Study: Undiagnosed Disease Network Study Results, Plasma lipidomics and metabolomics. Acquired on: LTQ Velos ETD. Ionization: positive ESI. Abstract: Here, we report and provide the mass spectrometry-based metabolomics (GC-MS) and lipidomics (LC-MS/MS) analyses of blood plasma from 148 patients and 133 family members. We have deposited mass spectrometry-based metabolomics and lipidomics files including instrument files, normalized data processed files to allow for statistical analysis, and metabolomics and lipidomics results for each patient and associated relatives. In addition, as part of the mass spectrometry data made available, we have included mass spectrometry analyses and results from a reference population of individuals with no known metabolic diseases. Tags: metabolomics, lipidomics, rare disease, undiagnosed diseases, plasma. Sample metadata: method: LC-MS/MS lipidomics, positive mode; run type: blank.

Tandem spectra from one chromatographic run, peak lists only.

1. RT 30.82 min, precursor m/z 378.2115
{"peak_mz": [113.1483, 115.1131, 123.0207, 141.0830, 142.0810, 157.0823, 203.9617, 248.2640, 278.1822, 293.0056, 317.7164, 319.2766, 320.2287, 332.3205, 334.3651, 337.2392, 342.3801, 343.1472, 350.2737, 359.3317, 360.3289, 361.2358], "int": [13, 8, 12, 10, 6, 10, 6, 13, 6, 15, 12, 27, 19, 6, 6, 6, 10, 9, 10, 18, 100, 61]}

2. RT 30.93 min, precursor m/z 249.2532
{"peak_mz": [118.0823, 132.0965, 231.1343], "int": [29, 100, 12]}

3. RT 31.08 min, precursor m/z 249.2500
{"peak_mz": [118.1383, 132.1435, 231.1559], "int": [26, 100, 11]}

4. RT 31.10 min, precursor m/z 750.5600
{"peak_mz": [102.1257, 121.1543, 132.9257, 133.0864, 283.2640, 369.7625, 537.4901, 628.1617, 671.2852, 689.5131, 690.5356, 732.7700, 750.5628], "int": [21, 21, 20, 25, 77, 26, 26, 27, 22, 35, 21, 51, 100]}

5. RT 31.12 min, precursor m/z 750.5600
{"peak_mz": [389.1884, 523.4680, 550.4376, 591.4819, 618.4810, 620.5461, 633.2985, 634.5273, 648.4225, 665.3639, 676.5343, 687.4179, 689.0356, 689.8933, 690.6168, 692.4641, 706.0276, 714.4278, 715.6068, 731.9315, 732.7275, 733.6443], "int": [9, 10, 11, 11, 9, 22, 9, 9, 10, 31, 23, 16, 13, 37, 30, 49, 12, 16, 20, 47, 100, 44]}

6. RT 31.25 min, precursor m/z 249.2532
{"peak_mz": [118.1505, 132.1634, 231.1812], "int": [29, 100, 11]}

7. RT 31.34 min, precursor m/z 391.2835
{"peak_mz": [113.1148, 114.1333, 149.0012, 150.0100, 167.0082, 168.0696, 261.0424, 262.2038, 279.1590, 280.1670, 332.2134, 333.2302, 334.1700, 335.3299, 351.1780, 356.3379, 357.3499, 373.6680, 374.3057, 375.1853], "int": [29, 12, 94, 45, 19, 12, 14, 16, 45, 100, 16, 10, 5, 4, 4, 6, 11, 12, 43, 29]}

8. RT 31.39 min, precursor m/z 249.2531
{"peak_mz": [118.1208, 132.1657, 231.1430], "int": [28, 100, 11]}

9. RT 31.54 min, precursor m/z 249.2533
{"peak_mz": [118.1427, 132.1429, 231.1537], "int": [32, 100, 11]}

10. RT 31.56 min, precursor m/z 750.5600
{"peak_mz": [102.1272, 113.0062, 133.1398, 159.0278, 163.0773, 214.2560, 220.8288, 283.2616, 309.1288, 325.1597, 434.1894, 524.4861, 573.5834, 624.8505, 649.7670, 732.7609, 742.5640], "int": [63, 38, 43, 50, 48, 44, 48, 100, 56, 53, 50, 47, 49, 45, 48, 96, 45]}

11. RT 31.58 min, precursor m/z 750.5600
{"peak_mz": [283.3364, 433.3146, 493.4090, 507.7176, 537.5906, 620.5095, 636.3964, 661.7169, 663.7581, 665.3875, 676.5247, 689.8607, 690.6414, 691.7144, 692.6056, 706.5821, 708.7991, 714.3508, 715.5869, 731.8226, 732.8513, 733.8855], "int": [15, 10, 15, 12, 10, 17, 9, 12, 15, 42, 16, 41, 48, 16, 29, 28, 10, 21, 19, 30, 100, 20]}

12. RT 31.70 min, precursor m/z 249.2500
{"peak_mz": [118.0969, 132.1108, 231.1395], "int": [31, 100, 11]}

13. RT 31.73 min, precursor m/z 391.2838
{"peak_mz": [113.0731, 149.0058, 150.0017, 167.1035, 168.1214, 261.2813, 262.1514, 277.0155, 279.1626, 280.1028, 293.2516, 332.2734, 333.2662, 334.1563, 348.2812, 350.4216, 356.7260, 357.3290, 373.4080, 374.2384, 375.2300, 384.1239], "int": [33, 100, 48, 25, 11, 6, 21, 6, 44, 100, 6, 16, 8, 6, 5, 6, 7, 7, 12, 63, 31, 7]}

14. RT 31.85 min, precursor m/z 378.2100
{"peak_mz": [97.1043, 99.0439, 123.0795, 319.1653, 348.7823, 360.2551], "int": [38, 100, 54, 59, 48, 92]}

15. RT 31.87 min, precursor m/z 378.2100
{"peak_mz": [97.0797, 99.1200, 111.1472, 115.0972, 123.0781, 141.1474, 157.1128, 195.1813, 199.1877, 248.1474, 289.3565, 290.3527, 293.1239, 316.3141, 317.9555, 319.1970, 320.1476, 334.6540, 336.3167, 343.2429, 360.2399, 361.2869], "int": [10, 16, 7, 16, 12, 8, 10, 10, 8, 12, 7, 9, 10, 11, 36, 23, 16, 8, 8, 16, 100, 50]}

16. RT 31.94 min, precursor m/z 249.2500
{"peak_mz": [118.1164, 132.1143, 231.1462], "int": [27, 100, 11]}

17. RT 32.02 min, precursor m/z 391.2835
{"peak_mz": [113.1046, 114.1566, 149.0229, 149.9999, 167.0009, 167.9904, 195.1226, 261.1634, 262.0678, 279.2010, 280.1622, 307.1205, 332.0724, 333.1953, 334.2158, 348.3095, 350.3972, 356.2510, 357.1907, 373.3671, 374.3318, 375.2301], "int": [39, 16, 100, 53, 25, 17, 5, 9, 20, 47, 88, 5, 18, 12, 8, 6, 6, 6, 9, 11, 51, 33]}

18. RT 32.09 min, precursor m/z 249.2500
{"peak_mz": [118.1097, 132.1155, 231.1185], "int": [31, 100, 10]}

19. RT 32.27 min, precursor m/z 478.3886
{"peak_mz": [251.1695, 365.1497, 378.2959, 379.2224, 391.1665, 393.1171, 403.1950, 415.3759, 417.3289, 418.2261, 419.2440, 420.2111, 421.2657, 433.3432, 435.2238, 437.2149, 442.2797, 443.3899, 459.3630, 460.4059, 461.3221, 478.3847], "int": [4, 6, 4, 4, 6, 9, 7, 7, 8, 19, 21, 17, 17, 5, 12, 8, 8, 17, 13, 62, 50, 100]}

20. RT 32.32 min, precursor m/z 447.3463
{"peak_mz": [85.1079, 86.1030, 99.0981, 100.0972, 141.1329, 142.1887, 149.0330, 169.0823, 288.2460, 289.1372, 290.1522, 307.2101, 308.1913, 362.8472, 388.2073, 403.3185, 413.3044, 429.3806, 430.3499, 431.2169, 439.8778, 447.3522], "int": [34, 12, 26, 8, 88, 46, 9, 5, 5, 64, 100, 19, 31, 6, 7, 7, 7, 9, 25, 24, 5, 89]}

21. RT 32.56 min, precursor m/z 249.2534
{"peak_mz": [118.0858, 132.1335, 231.1269], "int": [31, 100, 10]}

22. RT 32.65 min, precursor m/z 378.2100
{"peak_mz": [97.0692, 99.1385, 111.0861, 113.0734, 115.1300, 123.0734, 195.1452, 248.2462, 289.3437, 292.8463, 315.1789, 318.2671, 319.1993, 320.1885, 332.2748, 334.2856, 336.2448, 342.1861, 343.2470, 359.3368, 360.2495, 361.1384], "int": [10, 16, 10, 14, 14, 9, 8, 12, 10, 10, 12, 37, 33, 15, 13, 14, 14, 8, 12, 11, 100, 59]}

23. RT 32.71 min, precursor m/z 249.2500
{"peak_mz": [118.1405, 132.1086, 231.1719], "int": [30, 100, 12]}

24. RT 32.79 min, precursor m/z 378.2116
{"peak_mz": [92.9092, 97.0643, 97.9266, 109.1010, 115.0760, 130.0405, 161.0551, 169.0858, 261.1249, 261.7309, 268.1070, 274.2699, 317.1493, 318.2100, 319.1743, 360.1057, 360.1984, 360.2648], "int": [54, 74, 48, 55, 65, 57, 63, 60, 57, 49, 50, 47, 59, 65, 67, 90, 62, 100]}

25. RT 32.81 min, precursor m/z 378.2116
{"peak_mz": [97.1034, 99.1166, 101.1344, 115.0773, 141.1816, 157.1253, 195.1460, 248.2254, 290.3434, 293.2121, 315.2403, 318.2638, 319.1945, 320.1759, 321.1914, 336.1369, 337.0616, 342.2015, 343.2389, 359.3960, 360.2839, 361.1919], "int": [12, 19, 11, 12, 10, 11, 8, 8, 17, 11, 9, 26, 29, 22, 7, 11, 8, 10, 11, 13, 100, 60]}

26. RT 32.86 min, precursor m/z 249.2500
{"peak_mz": [118.1174, 132.1175, 231.0951], "int": [27, 100, 11]}

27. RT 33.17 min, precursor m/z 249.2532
{"peak_mz": [132.1703, 231.1905], "int": [100, 11]}

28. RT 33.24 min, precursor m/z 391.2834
{"peak_mz": [71.1019, 113.0879, 114.1474, 149.0172, 149.9355, 167.0402, 168.0281, 195.1361, 260.9509, 262.1558, 279.1017, 280.1450, 329.2178, 332.0498, 333.1278, 334.2063, 348.1478, 356.1950, 357.1920, 373.3668, 374.2375, 375.2399], "int": [17, 32, 11, 100, 52, 19, 12, 7, 8, 12, 50, 83, 4, 22, 10, 9, 5, 7, 8, 8, 32, 29]}

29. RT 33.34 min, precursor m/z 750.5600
{"peak_mz": [478.7237, 479.5385, 493.5022, 578.7455, 617.5405, 620.3962, 636.4467, 662.3710, 665.3682, 676.4510, 688.6523, 689.7320, 690.5601, 691.7823, 692.5576, 693.4686, 704.6617, 706.3972, 714.4855, 731.9214, 732.7250, 733.6375], "int": [9, 8, 10, 8, 9, 10, 9, 9, 25, 12, 12, 23, 38, 9, 23, 9, 10, 14, 10, 24, 100, 24]}

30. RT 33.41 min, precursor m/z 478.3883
{"peak_mz": [321.1934, 347.2745, 390.4238, 391.3014, 393.1442, 416.5067, 417.4953, 418.2662, 419.2231, 420.2198, 421.1636, 433.4900, 434.4059, 435.3235, 436.4479, 437.2650, 442.4625, 443.3409, 459.5372, 460.4151, 461.3528, 478.3920], "int": [5, 5, 6, 9, 10, 6, 9, 22, 14, 11, 12, 7, 6, 4, 5, 5, 9, 13, 17, 41, 49, 100]}

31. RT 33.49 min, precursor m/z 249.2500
{"peak_mz": [118.1340, 132.1009, 231.1617], "int": [30, 100, 10]}

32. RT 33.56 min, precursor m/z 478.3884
{"peak_mz": [279.1888, 321.1828, 347.3250, 348.3699, 365.1201, 375.0914, 391.2470, 393.2198, 404.3528, 417.3434, 418.3792, 419.2422, 420.3669, 421.2509, 433.3746, 434.4482, 442.3659, 443.2281, 459.5009, 460.3810, 461.3144, 478.3846], "int": [4, 5, 4, 4, 6, 4, 7, 7, 6, 5, 20, 16, 17, 14, 7, 4, 10, 11, 11, 45, 48, 100]}

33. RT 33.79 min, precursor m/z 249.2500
{"peak_mz": [118.1239, 132.1137, 231.1139], "int": [26, 100, 11]}

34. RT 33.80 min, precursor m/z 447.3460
{"peak_mz": [85.1133, 86.0834, 99.0921, 141.0833, 142.1653, 148.9718, 289.1410, 290.1747, 307.2005, 308.1901, 388.2027, 390.1980, 403.3345, 413.2019, 429.3811, 430.3464, 431.2701], "int": [38, 7, 27, 96, 54, 9, 68, 100, 24, 37, 9, 6, 7, 7, 8, 26, 20]}

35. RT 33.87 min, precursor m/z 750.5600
{"peak_mz": [97.0845, 117.1207, 133.0865, 149.9439, 274.9812, 283.2632, 326.8009, 559.6483, 602.0108, 732.7567, 750.5631], "int": [23, 28, 29, 24, 30, 64, 31, 26, 28, 100, 79]}

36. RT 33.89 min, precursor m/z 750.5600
{"peak_mz": [479.3925, 504.3992, 507.6110, 576.5466, 591.5071, 593.9528, 620.5117, 661.8950, 665.3454, 689.7819, 690.5682, 691.7045, 692.5266, 693.4536, 704.7535, 706.5934, 714.5047, 715.5279, 732.0829, 732.8541, 733.7826, 741.3157], "int": [14, 12, 15, 15, 12, 12, 31, 15, 44, 22, 67, 20, 32, 12, 10, 24, 20, 21, 70, 100, 34, 10]}

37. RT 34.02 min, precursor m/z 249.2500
{"peak_mz": [118.1024, 132.1125, 231.1597], "int": [28, 100, 11]}
